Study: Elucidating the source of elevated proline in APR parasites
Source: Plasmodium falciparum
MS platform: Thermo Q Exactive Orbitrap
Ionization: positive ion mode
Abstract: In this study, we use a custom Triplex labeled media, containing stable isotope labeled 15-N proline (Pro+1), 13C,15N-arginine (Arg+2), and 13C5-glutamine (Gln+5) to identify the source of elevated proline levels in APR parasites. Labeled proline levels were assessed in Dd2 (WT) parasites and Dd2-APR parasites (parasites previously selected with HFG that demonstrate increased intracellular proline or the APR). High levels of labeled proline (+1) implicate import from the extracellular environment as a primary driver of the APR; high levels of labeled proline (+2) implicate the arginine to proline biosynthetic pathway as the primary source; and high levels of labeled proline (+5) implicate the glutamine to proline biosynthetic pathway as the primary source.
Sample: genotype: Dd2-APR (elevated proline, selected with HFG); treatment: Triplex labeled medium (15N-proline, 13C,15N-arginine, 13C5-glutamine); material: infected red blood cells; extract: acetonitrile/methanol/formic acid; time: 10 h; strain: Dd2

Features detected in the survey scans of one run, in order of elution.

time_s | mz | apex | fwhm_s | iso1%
105 | 251.165 | 2.9e5 | 5 | -
105 | 221.154 | 2.8e5 | 6 | -
105 | 592.568 | 2.0e5 | 2 | -
105 | 530.190 | 2.0e5 | 4 | -
105 | 273.170 | 1.7e5 | 3 | -
105 | 626.270 | 1.4e5 | 5 | -
105 | 687.268 | 1.3e5 | 5 | -
105 | 616.565 | 1.2e5 | 2 | -
105 | 307.190 | 1.2e5 | 6 | -
105 | 598.239 | 1.2e5 | 4 | -
105 | 213.112 | 1.2e5 | 7 | -
105 | 249.149 | 1.2e5 | 5 | -
105 | 343.129 | 1.1e5 | 5 | -
105 | 327.181 | 1.1e5 | 3 | -
105 | 211.133 | 4.5e5 | 12 | -
105 | 195.138 | 3.8e5 | 6 | -
105 | 477.181 | 2.5e5 | 2 | -
105 | 373.140 | 2.4e5 | 3 | -
105 | 165.128 | 2.2e5 | 4 | -
105 | 574.557 | 1.9e5 | 3 | 50
105 | 95.086 | 1.7e5 | 10 | -
105 | 71.250 | 1.6e5 | 3 | -
105 | 139.076 | 1.5e5 | 8 | -
105 | 297.124 | 1.4e5 | 4 | -
105 | 568.230 | 1.3e5 | 2 | -
105 | 672.275 | 1.2e5 | 5 | -
105 | 596.599 | 3.0e5 | 2 | 43
105 | 237.149 | 2.3e5 | 4 | -
105 | 265.180 | 2.1e5 | 8 | -
105 | 263.164 | 1.9e5 | 7 | -
105 | 259.154 | 1.5e5 | 2 | -
105 | 274.165 | 1.3e5 | 2 | -
105 | 666.640 | 1.2e5 | 2 | -
105 | 265.143 | 1.1e5 | 5 | -
105 | 633.233 | 6.3e5 | 3 | 39
105 | 215.128 | 4.7e5 | 3 | -
105 | 546.525 | 4.7e5 | 2 | 46
105 | 564.536 | 4.0e5 | 2 | 31
105 | 625.267 | 3.9e5 | 5 | -
105 | 510.225 | 3.5e5 | 3 | 34
105 | 588.533 | 2.5e5 | 2 | -
105 | 254.103 | 2.4e5 | 3 | -
105 | 582.583 | 2.1e5 | 2 | 53
105 | 177.128 | 1.9e5 | 3 | -
105 | 285.170 | 1.6e5 | 5 | -
105 | 113.096 | 1.2e5 | 3 | -
105 | 301.165 | 1.1e5 | 5 | -
106 | 560.502 | 7.6e5 | 2 | 41
106 | 375.156 | 3.8e5 | 2 | -
106 | 590.550 | 3.4e5 | 2 | 43
106 | 534.525 | 1.6e5 | 2 | 47
106 | 347.161 | 1.4e5 | 3 | -
106 | 562.518 | 1.3e5 | 2 | -
106 | 207.138 | 3.1e5 | 9 | -
106 | 500.180 | 2.7e5 | 2 | -
106 | 558.486 | 1.8e5 | 1 | -
106 | 389.171 | 1.3e5 | 3 | -
106 | 552.535 | 1.3e5 | 1 | -
106 | 163.076 | 7.4e5 | 4 | 17
106 | 536.505 | 5.2e5 | 4 | 37
106 | 199.133 | 2.7e5 | 10 | -
106 | 357.145 | 2.5e5 | 3 | -
106 | 507.498 | 2.2e5 | 2 | -
106 | 433.161 | 1.3e5 | 2 | -
106 | 554.551 | 1.3e5 | 2 | -
106 | 142.004 | 1.2e5 | 2 | -
106 | 100.102 | 1.2e5 | 10 | -
106 | 111.020 | 1.6e5 | 2 | -
106 | 473.265 | 1.4e5 | 1 | -
107 | 414.984 | 7.6e5 | 3 | -
107 | 129.055 | 4.9e5 | 4 | -
107 | 506.494 | 3.8e5 | 3 | -
107 | 77.038 | 3.7e5 | 5 | -
107 | 524.505 | 2.3e5 | 4 | -
107 | 91.054 | 2.2e5 | 5 | -
107 | 111.044 | 2.2e5 | 9 | -
107 | 400.255 | 1.9e5 | 4 | -
107 | 489.305 | 1.8e5 | 4 | -
107 | 108.089 | 1.7e5 | 2 | -
107 | 108.058 | 1.4e5 | 3 | -
107 | 312.326 | 1.3e5 | 8 | -
107 | 134.068 | 1.3e5 | 2 | -
107 | 458.255 | 1.3e5 | 4 | -
107 | 419.352 | 3.7e5 | 4 | -
107 | 411.133 | 3.7e5 | 3 | -
107 | 104.062 | 1.6e5 | 3 | -
107 | 124.040 | 1.1e5 | 5 | -
107 | 453.168 | 7.3e5 | 3 | -
107 | 432.006 | 1.4e5 | 3 | -
107 | 459.250 | 1.3e5 | 2 | -
108 | 147.065 | 7.3e5 | 4 | -
108 | 492.478 | 6.5e5 | 3 | 31
108 | 105.070 | 4.4e5 | 6 | -
108 | 279.123 | 3.4e5 | 4 | -
108 | 277.107 | 3.2e5 | 4 | -
108 | 419.345 | 2.6e5 | 4 | -
108 | 127.039 | 2.4e5 | 3 | -
108 | 275.258 | 2.3e5 | 3 | -
108 | 104.052 | 2.2e5 | 4 | -
108 | 103.054 | 1.7e5 | 3 | -
